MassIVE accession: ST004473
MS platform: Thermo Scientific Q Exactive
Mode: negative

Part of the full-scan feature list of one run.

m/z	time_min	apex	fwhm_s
173.957	11.26	5.1e4	24
246.981	11.28	1.0e5	47
145.051	11.30	1.1e5	14
135.895	11.30	5.0e4	16
236.953	11.33	7.5e4	11
116.112	11.35	3.7e5	14
145.030	11.35	2.9e5	6
116.035	11.35	5.4e4	13
367.028	11.35	4.1e4	7
116.032	11.37	3.1e5	10
140.964	11.37	8.7e4	34
283.998	11.37	5.2e4	13
407.136	11.37	4.0e4	14
381.107	11.37	4.0e4	15
75.009	11.40	4.0e5	33
73.020	11.40	3.0e5	6
475.134	11.40	1.4e5	15
359.125	11.42	3.9e5	20
145.030	11.42	3.7e5	32
207.058	11.42	2.7e5	36
103.022	11.42	1.9e5	7
461.149	11.42	4.8e4	10
85.018	11.42	3.7e4	26
350.155	11.42	3.7e4	26
116.972	11.44	7.5e4	50
115.921	11.44	4.5e4	14
248.196	11.47	8.9e4	14
116.035	11.47	6.1e4	6
120.987	11.47	6.0e4	13
223.156	11.47	5.6e4	26
144.027	11.47	4.9e4	15
185.103	11.49	7.3e4	8
360.129	11.49	7.0e4	17
145.003	11.49	6.6e4	17
185.111	11.49	5.8e4	13
343.066	11.49	5.1e4	15
297.153	11.49	5.1e4	100
92.042	11.49	5.0e4	11
116.969	11.49	4.8e4	14
303.012	11.49	4.4e4	15
269.086	11.49	4.3e4	31
187.041	11.49	3.7e4	10
116.111	11.51	2.6e5	21
221.159	11.51	1.5e5	26
116.033	11.51	1.1e5	19
331.114	11.51	8.1e4	14
167.997	11.51	5.6e4	10
101.013	11.51	5.0e4	22
357.110	11.54	2.2e5	21
250.076	11.54	1.6e5	25
251.048	11.54	1.2e5	36
219.010	11.54	1.1e5	19
249.069	11.54	1.1e5	28
269.059	11.54	9.0e4	18
334.128	11.54	7.8e4	22
225.054	11.54	7.5e4	22
339.200	11.54	6.8e4	7
185.038	11.54	6.4e4	17
545.208	11.54	6.1e4	8
316.121	11.54	5.1e4	28
390.295	11.54	4.8e4	31
124.040	11.54	4.6e4	7
118.056	11.54	4.1e4	10
110.976	11.54	4.1e4	28
76.039	11.56	4.0e5	11
158.939	11.56	2.0e5	29
93.039	11.56	7.0e4	14
121.033	11.56	7.0e4	10
287.090	11.56	6.4e4	10
372.160	11.56	6.0e4	11
123.005	11.58	3.1e5	18
378.912	11.58	2.8e5	24
370.933	11.58	2.5e5	17
230.078	11.58	8.3e4	21
134.036	11.58	5.5e4	8
222.047	11.61	4.0e5	26
378.907	11.61	2.1e5	19
183.993	11.61	1.8e5	14
148.997	11.61	1.8e5	15
158.034	11.61	1.7e5	38
113.024	11.61	1.3e5	25
265.148	11.61	1.1e5	28
247.948	11.61	7.9e4	26
219.046	11.61	7.6e4	13
243.972	11.61	7.1e4	18
154.001	11.61	6.0e4	17
75.063	11.61	5.8e4	17
222.943	11.61	5.7e4	14
144.111	11.61	5.7e4	8
301.152	11.61	5.6e4	19
119.045	11.61	4.8e4	13
309.132	11.63	3.8e5	18
117.033	11.63	3.6e5	13
134.047	11.63	3.3e5	8
453.163	11.63	2.6e5	22
120.045	11.63	2.2e5	19
99.027	11.63	1.9e5	17
130.040	11.63	1.6e5	29
86.051	11.63	1.6e5	19
376.143	11.63	1.3e5	26
